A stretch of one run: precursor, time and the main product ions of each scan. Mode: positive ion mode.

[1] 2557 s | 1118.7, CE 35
{605.4, 15}
{693.4, 100}
{722.2, 15}
{1008.7, 14}

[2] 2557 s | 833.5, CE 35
{299.1, 15}
{317.4, 37}
{396.3, 17}
{537.4, 22}
{555.1, 55}
{573.4, 100}
{588.8, 18}
{589.6, 24}
{652.3, 14}
{665.7, 15}
{678.2, 13}
{705.3, 22}
{735.3, 56}
{745.8, 34}
{747.4, 36}
{751.8, 26}
{772.9, 24}
{787.6, 19}
{802.0, 19}
{809.8, 55}
{810.7, 18}
{815.4, 40}

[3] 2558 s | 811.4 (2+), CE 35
{308.2, 4}
{666.1, 21}
{667.1, 4}
{680.1, 71}
{680.9, 12}
{722.6, 18}
{723.5, 4}
{728.5, 4}
{736.3, 63}
{737.0, 100}
{737.9, 4}
{788.2, 28}
{789.1, 4}
{793.6, 12}
{801.7, 6}
{1065.5, 8}
{1066.6, 7}
{1164.5, 23}
{1165.6, 18}
{1166.6, 5}
{1221.6, 8}
{1222.6, 8}

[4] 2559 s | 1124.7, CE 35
{785.4, 1}
{863.6, 3}
{864.5, 2}
{898.6, 2}
{899.6, 1}
{948.5, 2}
{994.6, 6}
{995.6, 7}
{1037.6, 5}
{1038.6, 4}
{1061.7, 2}
{1062.8, 2}
{1065.7, 100}
{1066.6, 94}
{1095.7, 4}
{1096.7, 5}
{1105.7, 23}
{1106.7, 25}

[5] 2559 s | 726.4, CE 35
{308.2, 18}
{315.4, 8}
{319.5, 12}
{340.9, 13}
{371.5, 14}
{465.3, 9}
{466.1, 10}
{536.2, 15}
{573.3, 8}
{595.5, 14}
{597.4, 11}
{608.2, 19}
{609.3, 40}
{613.4, 100}
{614.4, 12}
{627.0, 39}
{627.7, 28}
{628.7, 36}
{635.6, 10}
{689.3, 11}
{707.4, 46}
{708.6, 14}

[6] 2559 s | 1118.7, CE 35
{733.1, 50}
{776.2, 21}
{782.5, 13}
{809.2, 15}
{811.5, 16}
{833.3, 52}
{895.4, 56}
{989.1, 100}
{1031.6, 78}
{1091.4, 60}

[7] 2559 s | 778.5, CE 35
{265.0, 17}
{275.4, 8}
{277.1, 13}
{321.2, 8}
{355.9, 8}
{424.1, 9}
{466.0, 13}
{500.4, 76}
{504.5, 14}
{518.3, 100}
{581.3, 10}
{589.3, 16}
{595.4, 26}
{607.1, 15}
{613.8, 27}
{636.3, 11}
{662.2, 14}
{665.6, 9}
{666.5, 48}
{677.3, 14}
{720.9, 8}
{760.4, 58}

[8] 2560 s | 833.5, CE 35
{313.3, 18}
{317.3, 32}
{465.2, 14}
{523.3, 15}
{573.4, 95}
{577.3, 22}
{589.5, 15}
{600.4, 15}
{670.5, 19}
{728.3, 15}
{735.3, 15}
{747.5, 30}
{758.8, 44}
{759.6, 25}
{775.2, 21}
{788.1, 26}
{801.8, 39}
{808.5, 18}
{809.8, 100}
{810.5, 16}
{814.7, 54}
{815.7, 61}

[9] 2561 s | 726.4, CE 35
{234.3, 6}
{275.4, 7}
{297.4, 5}
{305.1, 4}
{409.3, 8}
{423.2, 4}
{441.7, 5}
{444.2, 7}
{456.2, 6}
{514.1, 5}
{540.3, 6}
{596.3, 6}
{606.5, 8}
{608.3, 14}
{609.3, 22}
{613.5, 100}
{614.5, 6}
{627.4, 34}
{628.3, 30}
{653.1, 11}
{707.5, 27}
{708.6, 5}

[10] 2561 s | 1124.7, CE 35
{863.5, 2}
{864.5, 2}
{881.5, 1}
{898.6, 2}
{899.5, 1}
{948.6, 1}
{994.6, 9}
{995.6, 6}
{1037.6, 3}
{1038.6, 4}
{1061.7, 1}
{1062.8, 1}
{1065.7, 100}
{1066.6, 88}
{1067.6, 1}
{1095.6, 3}
{1096.7, 3}
{1105.6, 21}
{1106.6, 24}

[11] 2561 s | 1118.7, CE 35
{376.0, 10}
{524.5, 100}
{602.2, 43}
{700.3, 37}
{853.6, 30}
{862.0, 13}
{922.4, 9}
{962.6, 35}
{985.7, 14}
{1008.8, 18}
{1061.4, 35}

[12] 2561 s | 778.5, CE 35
{497.5, 12}
{498.5, 23}
{500.3, 82}
{517.7, 10}
{518.4, 100}
{554.4, 29}
{562.5, 10}
{607.3, 11}
{615.4, 25}
{616.3, 13}
{621.6, 14}
{631.8, 9}
{635.4, 10}
{665.6, 42}
{680.3, 35}
{694.3, 14}
{695.3, 15}
{699.5, 34}
{724.6, 18}
{750.4, 32}
{759.7, 50}
{760.4, 36}

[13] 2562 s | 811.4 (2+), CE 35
{308.2, 3}
{666.1, 14}
{680.1, 65}
{681.0, 13}
{722.7, 12}
{723.5, 4}
{727.9, 8}
{736.3, 59}
{737.0, 100}
{788.2, 19}
{788.9, 5}
{793.7, 13}
{802.1, 6}
{994.5, 5}
{995.5, 4}
{1065.5, 9}
{1066.5, 7}
{1164.6, 20}
{1165.6, 17}
{1166.6, 5}
{1221.6, 6}
{1222.6, 9}

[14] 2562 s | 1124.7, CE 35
{863.6, 2}
{864.5, 2}
{881.5, 1}
{898.6, 1}
{949.5, 1}
{994.7, 6}
{995.6, 7}
{1037.7, 3}
{1038.6, 4}
{1062.9, 1}
{1065.7, 81}
{1066.6, 100}
{1095.6, 3}
{1096.7, 4}
{1105.7, 16}
{1106.8, 25}

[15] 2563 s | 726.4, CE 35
{334.1, 8}
{440.5, 5}
{463.4, 5}
{486.5, 7}
{509.7, 9}
{529.4, 9}
{562.3, 7}
{581.5, 7}
{585.5, 9}
{599.6, 5}
{608.3, 7}
{609.4, 46}
{612.3, 12}
{613.5, 100}
{614.6, 5}
{627.3, 48}
{628.4, 18}
{637.6, 5}
{665.5, 7}
{685.7, 8}
{707.5, 34}
{708.5, 11}

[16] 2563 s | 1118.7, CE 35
{600.4, 42}
{770.4, 22}
{782.5, 100}
{793.3, 95}
{895.6, 30}
{910.7, 47}
{935.3, 28}
{948.5, 19}
{956.7, 18}
{966.4, 87}
{1089.8, 33}
{1091.4, 56}

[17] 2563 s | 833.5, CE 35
{317.2, 21}
{355.4, 22}
{487.3, 15}
{523.3, 30}
{548.0, 16}
{555.1, 21}
{566.3, 18}
{573.4, 69}
{653.6, 19}
{687.4, 15}
{702.8, 22}
{721.2, 15}
{735.4, 19}
{746.0, 39}
{747.3, 100}
{758.8, 24}
{781.6, 15}
{787.5, 18}
{808.8, 17}
{809.7, 96}
{815.2, 78}
{816.1, 32}

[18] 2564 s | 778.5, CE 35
{339.2, 11}
{366.9, 9}
{372.4, 9}
{417.1, 13}
{475.3, 9}
{477.3, 10}
{498.0, 18}
{498.7, 8}
{499.8, 9}
{500.5, 67}
{518.3, 100}
{558.6, 7}
{581.6, 9}
{595.7, 23}
{666.1, 7}
{707.8, 16}
{719.4, 7}
{739.5, 14}
{742.3, 15}
{742.9, 8}
{759.5, 7}
{760.4, 40}

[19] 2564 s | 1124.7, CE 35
{863.5, 2}
{864.6, 2}
{899.5, 1}
{949.7, 1}
{994.5, 4}
{995.6, 8}
{1037.6, 1}
{1038.6, 4}
{1065.6, 44}
{1066.7, 100}
{1067.5, 2}
{1095.7, 1}
{1096.7, 3}
{1105.7, 9}
{1106.6, 25}

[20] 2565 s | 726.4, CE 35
{352.3, 10}
{371.4, 10}
{395.2, 20}
{447.0, 12}
{529.3, 11}
{572.2, 13}
{597.7, 11}
{606.9, 10}
{609.3, 65}
{612.3, 16}
{613.3, 100}
{614.6, 28}
{622.5, 11}
{627.5, 65}
{628.9, 31}
{645.5, 9}
{646.6, 9}
{689.5, 13}
{693.5, 15}
{698.6, 10}
{707.7, 39}
{708.6, 9}

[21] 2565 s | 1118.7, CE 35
{490.5, 36}
{515.4, 5}
{535.2, 20}
{648.1, 26}
{654.4, 32}
{722.7, 16}
{736.1, 31}
{826.3, 100}
{854.3, 16}
{859.4, 21}
{876.5, 46}
{895.6, 60}
{961.5, 29}
{990.7, 51}
{1028.5, 21}
{1032.0, 75}
{1045.6, 29}
{1091.8, 46}

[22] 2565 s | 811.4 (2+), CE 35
{665.9, 8}
{666.5, 8}
{680.1, 48}
{681.0, 8}
{722.4, 8}
{723.1, 9}
{727.8, 5}
{736.6, 100}
{737.5, 15}
{788.1, 21}
{788.9, 5}
{793.3, 9}
{794.1, 4}
{801.7, 4}
{994.4, 4}
{1065.5, 7}
{1066.5, 5}
{1164.5, 17}
{1165.6, 12}
{1166.6, 4}
{1221.6, 7}
{1222.6, 5}

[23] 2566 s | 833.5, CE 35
{317.4, 26}
{453.2, 11}
{523.3, 14}
{527.4, 11}
{547.9, 17}
{573.2, 29}
{589.5, 14}
{602.5, 10}
{670.1, 23}
{677.4, 16}
{688.8, 14}
{735.6, 16}
{744.4, 14}
{747.5, 100}
{759.2, 23}
{789.0, 10}
{799.0, 11}
{808.4, 14}
{809.6, 39}
{810.4, 27}
{815.1, 37}
{815.9, 11}

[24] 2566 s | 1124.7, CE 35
{863.3, 2}
{864.6, 2}
{898.6, 1}
{899.6, 1}
{949.6, 2}
{966.7, 1}
{994.7, 6}
{995.6, 6}
{1037.6, 3}
{1038.7, 4}
{1062.7, 1}
{1065.6, 78}
{1066.6, 100}
{1078.4, 1}
{1095.6, 3}
{1096.7, 4}
{1105.6, 18}
{1106.6, 25}

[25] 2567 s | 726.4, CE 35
{255.2, 4}
{302.2, 8}
{333.0, 7}
{339.1, 4}
{368.6, 6}
{371.4, 6}
{416.2, 4}
{426.1, 6}
{542.6, 8}
{553.6, 12}
{608.3, 6}
{609.2, 12}
{613.4, 100}
{627.5, 72}
{628.7, 21}
{629.3, 4}
{632.4, 4}
{658.5, 4}
{666.2, 4}
{694.5, 5}
{703.2, 3}
{707.4, 20}

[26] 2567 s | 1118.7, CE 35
{544.0, 78}
{602.5, 93}
{722.6, 36}
{858.0, 29}
{878.6, 100}
{880.4, 59}
{910.4, 53}
{920.9, 29}
{956.4, 15}
{1005.4, 24}
{1033.8, 31}

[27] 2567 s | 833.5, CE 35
{308.3, 9}
{335.3, 16}
{411.3, 9}
{523.3, 23}
{551.3, 11}
{554.8, 15}
{573.5, 56}
{627.3, 12}
{667.4, 8}
{670.6, 9}
{681.3, 11}
{735.5, 14}
{745.9, 8}
{747.4, 100}
{759.5, 10}
{778.7, 13}
{796.3, 9}
{797.6, 10}
{801.5, 15}
{809.6, 40}
{810.4, 23}
{815.3, 72}

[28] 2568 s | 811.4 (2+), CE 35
{308.2, 4}
{666.1, 16}
{666.9, 3}
{680.1, 66}
{680.9, 12}
{722.6, 15}
{723.5, 5}
{727.8, 4}
{736.4, 47}
{737.0, 100}
{788.2, 24}
{789.1, 6}
{793.7, 14}
{802.0, 8}
{995.5, 3}
{1065.5, 7}
{1066.5, 5}
{1164.5, 17}
{1165.6, 19}
{1166.5, 5}
{1221.7, 7}
{1222.7, 7}

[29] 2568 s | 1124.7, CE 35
{863.6, 2}
{864.6, 2}
{898.6, 2}
{899.5, 1}
{948.5, 1}
{949.7, 1}
{994.6, 8}
{995.7, 7}
{1037.7, 3}
{1038.8, 3}
{1061.8, 1}
{1062.9, 1}
{1065.7, 100}
{1066.6, 90}
{1067.6, 1}
{1095.7, 4}
{1096.7, 4}
{1105.7, 24}
{1106.7, 23}

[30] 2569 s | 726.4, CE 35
{365.6, 9}
{371.5, 18}
{429.2, 9}
{480.6, 9}
{488.5, 7}
{522.5, 20}
{553.6, 7}
{581.6, 11}
{592.9, 7}
{608.3, 9}
{609.3, 45}
{613.3, 100}
{614.6, 33}
{627.3, 73}
{628.4, 34}
{631.8, 7}
{638.3, 17}
{684.3, 11}
{685.1, 7}
{687.6, 6}
{707.3, 75}
{708.4, 31}

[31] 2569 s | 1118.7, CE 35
{541.4, 15}
{599.6, 22}
{654.3, 72}
{722.8, 15}
{732.8, 94}
{764.5, 68}
{795.4, 11}
{843.5, 67}
{875.0, 18}
{956.9, 12}
{962.7, 10}
{976.5, 100}
{1044.6, 31}
{1075.9, 69}
{1088.3, 14}
{1091.6, 13}

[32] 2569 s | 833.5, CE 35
{313.3, 10}
{317.3, 33}
{523.3, 16}
{539.1, 10}
{573.4, 22}
{667.6, 9}
{669.3, 13}
{689.2, 16}
{705.5, 10}
{720.6, 13}
{735.3, 20}
{747.3, 100}
{752.0, 9}
{759.4, 17}
{787.8, 9}
{797.6, 12}
{801.5, 19}
{802.2, 18}
{809.6, 23}
{810.8, 20}
{812.9, 22}
{815.3, 51}

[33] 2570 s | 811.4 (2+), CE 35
{308.2, 4}
{666.1, 18}
{667.0, 4}
{680.1, 80}
{681.1, 11}
{722.7, 17}
{723.5, 5}
{736.4, 69}
{737.0, 100}
{788.2, 29}
{789.1, 7}
{793.2, 7}
{793.9, 7}
{801.9, 10}
{994.5, 5}
{1065.5, 11}
{1066.5, 7}
{1164.6, 23}
{1165.6, 15}
{1166.6, 4}
{1221.6, 11}
{1222.6, 7}

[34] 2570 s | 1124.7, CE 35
{768.5, 1}
{863.4, 2}
{864.6, 2}
{881.5, 1}
{898.7, 2}
{899.5, 1}
{948.6, 1}
{994.6, 6}
{995.7, 6}
{1037.7, 3}
{1038.7, 4}
{1065.6, 69}
{1066.6, 100}
{1067.5, 1}
{1095.6, 3}
{1096.7, 3}
{1105.8, 19}
{1106.8, 23}

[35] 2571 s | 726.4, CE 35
{224.1, 9}
{277.4, 6}
{375.1, 5}
{405.3, 7}
{413.5, 5}
{429.2, 5}
{483.7, 15}
{484.9, 13}
{501.0, 5}
{512.8, 7}
{595.6, 7}
{608.4, 23}
{609.2, 43}
{613.3, 100}
{627.4, 95}
{628.6, 29}
{631.6, 16}
{645.5, 5}
{667.9, 6}
{690.8, 7}
{698.3, 8}
{707.5, 8}

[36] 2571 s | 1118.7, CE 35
{524.1, 43}
{602.3, 100}
{749.6, 65}
{820.5, 18}
{881.5, 41}
{912.5, 95}
{972.7, 67}
{1000.5, 54}
{1060.8, 27}
{1101.6, 67}

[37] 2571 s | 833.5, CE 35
{317.4, 27}
{505.5, 19}
{523.4, 13}
{531.3, 18}
{555.4, 13}
{573.3, 78}
{670.3, 12}
{670.9, 16}
{688.4, 19}
{703.0, 25}
{716.1, 18}
{735.5, 22}
{746.0, 19}
{747.3, 85}
{784.5, 23}
{787.4, 49}
{801.1, 13}
{801.8, 15}
{809.5, 100}
{814.2, 35}
{815.4, 89}
{818.8, 14}

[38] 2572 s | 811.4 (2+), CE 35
{665.9, 10}
{666.5, 10}
{679.8, 32}
{680.5, 44}
{722.6, 13}
{723.5, 6}
{728.1, 6}
{736.3, 64}
{737.0, 100}
{788.2, 28}
{789.1, 5}
{793.1, 13}
{794.1, 7}
{801.7, 9}
{994.4, 4}
{1065.5, 8}
{1066.5, 5}
{1164.5, 21}
{1165.6, 15}
{1166.7, 5}
{1221.6, 6}
{1222.6, 8}

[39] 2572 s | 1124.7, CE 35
{863.4, 3}
{864.5, 3}
{898.5, 1}
{899.6, 2}
{948.7, 1}
{949.7, 1}
{994.7, 5}
{995.7, 7}
{1037.6, 2}
{1038.6, 4}
{1061.6, 1}
{1062.7, 1}
{1065.7, 75}
{1066.6, 100}
{1095.7, 3}
{1096.7, 4}
{1105.7, 19}
{1106.7, 23}

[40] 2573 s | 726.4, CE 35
{276.2, 8}
{333.2, 7}
{340.3, 13}
{516.5, 4}
{553.4, 4}
{587.2, 9}
{595.3, 9}
{596.2, 9}
{597.4, 6}
{608.4, 5}
{610.7, 5}
{613.4, 100}
{614.4, 15}
{625.1, 5}
{625.7, 5}
{627.4, 60}
{628.4, 18}
{651.3, 6}
{665.4, 4}
{673.3, 9}
{707.8, 33}
{708.5, 4}

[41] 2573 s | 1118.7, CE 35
{775.3, 43}
{778.6, 33}
{833.5, 22}
{861.3, 52}
{877.8, 100}
{895.4, 70}
{899.3, 40}
{911.1, 33}
{956.3, 18}
{970.6, 36}
{1008.5, 42}
{1091.7, 29}

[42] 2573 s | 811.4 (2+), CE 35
{308.3, 3}
{439.2, 3}
{666.2, 15}
{680.1, 46}
{680.9, 10}
{722.4, 5}
{723.0, 11}
{727.7, 3}
{736.7, 100}
{737.5, 25}
{788.3, 20}
{789.2, 5}
{793.7, 11}
{802.1, 2}
{994.5, 3}
{1065.5, 6}
{1066.5, 5}
{1164.5, 11}
{1165.6, 18}
{1166.5, 6}
{1221.6, 5}
{1222.6, 6}

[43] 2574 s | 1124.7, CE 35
{863.5, 2}
{864.5, 1}
{881.6, 1}
{898.5, 2}
{899.6, 1}
{948.6, 2}
{994.0, 1}
{994.6, 6}
{995.7, 6}
{1037.7, 4}
{1038.7, 3}
{1061.7, 1}
{1065.7, 100}
{1066.6, 76}
{1067.6, 1}
{1095.7, 3}
{1096.7, 3}
{1105.6, 25}
{1106.7, 21}

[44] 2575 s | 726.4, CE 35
{367.3, 3}
{371.5, 4}
{380.5, 5}
{389.2, 8}
{409.0, 3}
{470.4, 6}
{541.1, 4}
{545.7, 7}
{555.6, 4}
{608.3, 4}
{609.3, 36}
{613.4, 100}
{614.2, 10}
{627.3, 33}
{628.5, 15}
{631.6, 4}
{632.5, 5}
{646.3, 5}
{679.8, 4}
{694.2, 7}
{707.2, 17}
{708.5, 10}

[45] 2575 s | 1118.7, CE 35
{501.6, 36}
{525.0, 22}
{539.1, 27}
{608.3, 24}
{667.2, 17}
{734.5, 65}
{762.4, 34}
{776.6, 14}
{782.6, 16}
{877.4, 43}
{1008.7, 64}
{1089.1, 100}
{1091.7, 97}

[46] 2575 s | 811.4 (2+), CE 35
{665.8, 7}
{666.5, 6}
{679.9, 25}
{680.5, 29}
{722.7, 10}
{723.5, 3}
{727.6, 3}
{728.3, 3}
{736.6, 100}
{737.5, 12}
{788.1, 20}
{793.1, 6}
{794.0, 5}
{801.7, 6}
{994.5, 3}
{1065.5, 6}
{1066.5, 5}
{1164.5, 15}
{1165.6, 9}
{1166.6, 3}
{1221.6, 7}
{1222.6, 5}

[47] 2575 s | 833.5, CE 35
{365.4, 26}
{523.4, 51}
{539.0, 19}
{555.2, 39}
{573.4, 100}
{629.6, 27}
{654.4, 29}
{667.4, 44}
{670.3, 51}
{683.6, 28}
{696.0, 19}
{712.0, 30}
{717.3, 34}
{735.7, 27}
{747.5, 59}
{751.4, 40}
{787.4, 24}
{809.5, 52}
{810.4, 76}
{814.6, 53}
{815.6, 82}
{820.0, 26}

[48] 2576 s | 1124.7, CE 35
{863.4, 2}
{864.5, 2}
{898.5, 1}
{899.6, 1}
{948.7, 1}
{994.6, 8}
{995.7, 7}
{1037.7, 3}
{1038.7, 3}
{1061.7, 1}
{1062.8, 1}
{1065.7, 100}
{1066.6, 86}
{1067.6, 1}
{1095.7, 3}
{1096.7, 3}
{1105.7, 22}
{1106.7, 22}

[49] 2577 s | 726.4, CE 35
{227.9, 11}
{316.1, 10}
{365.2, 6}
{401.2, 6}
{438.5, 10}
{471.2, 17}
{504.4, 6}
{513.1, 13}
{514.4, 7}
{529.6, 12}
{597.6, 9}
{609.1, 31}
{609.8, 9}
{613.3, 100}
{614.4, 19}
{627.4, 35}
{628.5, 17}
{631.5, 10}
{645.8, 6}
{651.2, 7}
{707.2, 51}
{708.6, 22}

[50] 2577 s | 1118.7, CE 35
{317.1, 14}
{422.0, 32}
{426.9, 85}
{436.9, 100}
{537.0, 39}
{657.3, 40}
{718.6, 27}
{719.4, 54}
{735.3, 14}
{937.0, 20}
{1052.4, 23}
{1089.8, 31}
{1091.7, 38}
{1100.2, 70}

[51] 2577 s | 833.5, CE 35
{317.4, 40}
{521.1, 20}
{551.9, 18}
{573.6, 89}
{583.6, 20}
{589.6, 21}
{624.7, 30}
{639.7, 18}
{667.2, 25}
{670.5, 22}
{677.1, 21}
{680.8, 25}
{691.3, 22}
{737.7, 20}
{745.0, 38}
{747.4, 69}
{787.4, 33}
{797.5, 18}
{809.3, 41}
{810.1, 88}
{810.9, 58}
{815.3, 100}

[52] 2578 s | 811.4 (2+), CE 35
{666.1, 15}
{679.8, 24}
{680.5, 29}
{722.7, 12}
{727.7, 5}
{728.6, 2}
{736.6, 100}
{737.6, 14}
{787.9, 9}
{788.6, 9}
{793.2, 5}
{793.8, 3}
{801.8, 7}
{994.3, 3}
{995.4, 2}
{1065.5, 6}
{1066.4, 3}
{1164.5, 15}
{1165.5, 10}
{1166.6, 3}
{1221.6, 6}
{1222.6, 4}

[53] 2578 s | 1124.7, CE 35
{863.5, 2}
{864.6, 2}
{898.5, 2}
{899.7, 1}
{948.6, 1}
{994.6, 6}
{995.7, 7}
{1037.7, 4}
{1038.6, 4}
{1065.7, 100}
{1066.6, 83}
{1067.6, 1}
{1095.6, 4}
{1096.7, 3}
{1105.7, 22}
{1106.6, 21}

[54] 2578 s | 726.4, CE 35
{245.3, 2}
{255.4, 4}
{278.3, 6}
{341.1, 2}
{367.6, 4}
{372.4, 5}
{473.3, 4}
{514.4, 3}
{515.3, 3}
{606.5, 5}
{608.3, 33}
{609.4, 27}
{613.4, 100}
{615.0, 2}
{627.3, 14}
{628.4, 16}
{629.7, 3}
{649.2, 2}
{663.9, 3}
{680.8, 4}
{707.3, 21}
{708.0, 3}

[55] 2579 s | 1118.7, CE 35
{482.4, 19}
{588.4, 39}
{632.5, 33}
{654.5, 77}
{890.6, 41}
{962.0, 100}
{1060.7, 46}
{1074.9, 45}
{1091.6, 56}
{1100.5, 66}

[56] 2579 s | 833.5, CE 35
{317.3, 32}
{353.6, 17}
{431.2, 21}
{505.5, 19}
{551.1, 42}
{555.3, 18}
{556.2, 20}
{573.5, 100}
{665.6, 19}
{670.3, 17}
{682.6, 20}
{702.6, 25}
{721.5, 16}
{747.2, 92}
{759.0, 37}
{787.7, 16}
{792.9, 28}
{809.8, 73}
{811.4, 19}
{813.6, 14}
{815.1, 100}
{815.9, 15}

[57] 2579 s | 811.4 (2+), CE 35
{666.0, 9}
{666.6, 5}
{680.1, 52}
{680.9, 9}
{722.7, 12}
{727.8, 4}
{728.5, 3}
{736.6, 100}
{737.5, 21}
{788.1, 17}
{788.9, 4}
{793.1, 6}
{793.9, 5}
{801.8, 8}
{994.4, 5}
{1065.5, 8}
{1066.6, 5}
{1164.5, 18}
{1165.6, 13}
{1166.6, 4}
{1221.6, 4}
{1222.6, 6}

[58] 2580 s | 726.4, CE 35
{265.3, 8}
{282.0, 13}
{315.5, 7}
{333.4, 13}
{371.7, 7}
{373.2, 7}
{397.5, 8}
{447.0, 6}
{501.3, 7}
{546.2, 9}
{609.4, 14}
{613.5, 100}
{614.4, 7}
{619.5, 10}
{627.5, 88}
{628.6, 25}
{682.4, 10}
{685.5, 16}
{687.4, 9}
{690.5, 16}
{707.4, 12}
{708.3, 8}

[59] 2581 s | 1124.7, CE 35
{863.7, 3}
{864.5, 2}
{898.6, 2}
{899.7, 1}
{948.7, 1}
{994.6, 9}
{995.6, 7}
{1037.7, 3}
{1038.7, 3}
{1061.8, 2}
{1062.7, 1}
{1065.7, 100}
{1066.7, 93}
{1067.6, 1}
{1095.7, 3}
{1096.7, 4}
{1105.7, 22}
{1106.7, 24}

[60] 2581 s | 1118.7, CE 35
{502.3, 30}
{541.0, 22}
{609.2, 51}
{610.2, 62}
{654.3, 100}
{775.1, 36}
{794.7, 39}
{877.4, 67}
{881.6, 19}
{906.7, 18}
{928.7, 59}
{944.5, 45}
{962.7, 57}
{988.3, 49}
{1008.6, 66}
{1019.7, 37}
{1091.6, 89}

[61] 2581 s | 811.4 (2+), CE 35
{666.2, 16}
{679.9, 29}
{680.5, 50}
{722.7, 14}
{723.7, 4}
{728.2, 4}
{736.3, 61}
{737.0, 100}
{738.0, 5}
{788.0, 13}
{788.8, 17}
{793.2, 9}
{793.9, 5}
{801.7, 7}
{994.4, 5}
{1065.5, 7}
{1066.5, 8}
{1164.6, 16}
{1165.6, 18}
{1166.6, 4}
{1221.6, 8}
{1222.6, 7}

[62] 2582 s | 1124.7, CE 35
{863.5, 2}
{864.6, 2}
{898.5, 2}
{899.6, 1}
{948.6, 1}
{949.5, 1}
{994.6, 7}
{995.6, 6}
{1037.6, 3}
{1038.6, 4}
{1061.7, 1}
{1062.7, 1}
{1065.7, 100}
{1066.6, 89}
{1095.6, 4}
{1096.7, 3}
{1105.7, 26}
{1106.6, 23}

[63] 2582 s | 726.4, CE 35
{240.4, 10}
{333.1, 12}
{334.1, 9}
{341.4, 9}
{351.4, 8}
{445.3, 9}
{529.8, 15}
{564.4, 11}
{596.6, 12}
{606.4, 9}
{608.7, 24}
{609.5, 12}
{613.5, 100}
{614.4, 12}
{627.6, 31}
{628.4, 34}
{643.9, 12}
{666.7, 13}
{668.0, 11}
{689.4, 14}
{707.5, 32}
{708.4, 16}

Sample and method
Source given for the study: Brassica oleracea var. capitata
Acquired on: LTQ-FT (Thermo Fisher Scientific)
Sample: tissue: leaf; treatment: 0t compost; cultivar: YR Seisyun; organism: Brassica oleracea var. capitata
Study: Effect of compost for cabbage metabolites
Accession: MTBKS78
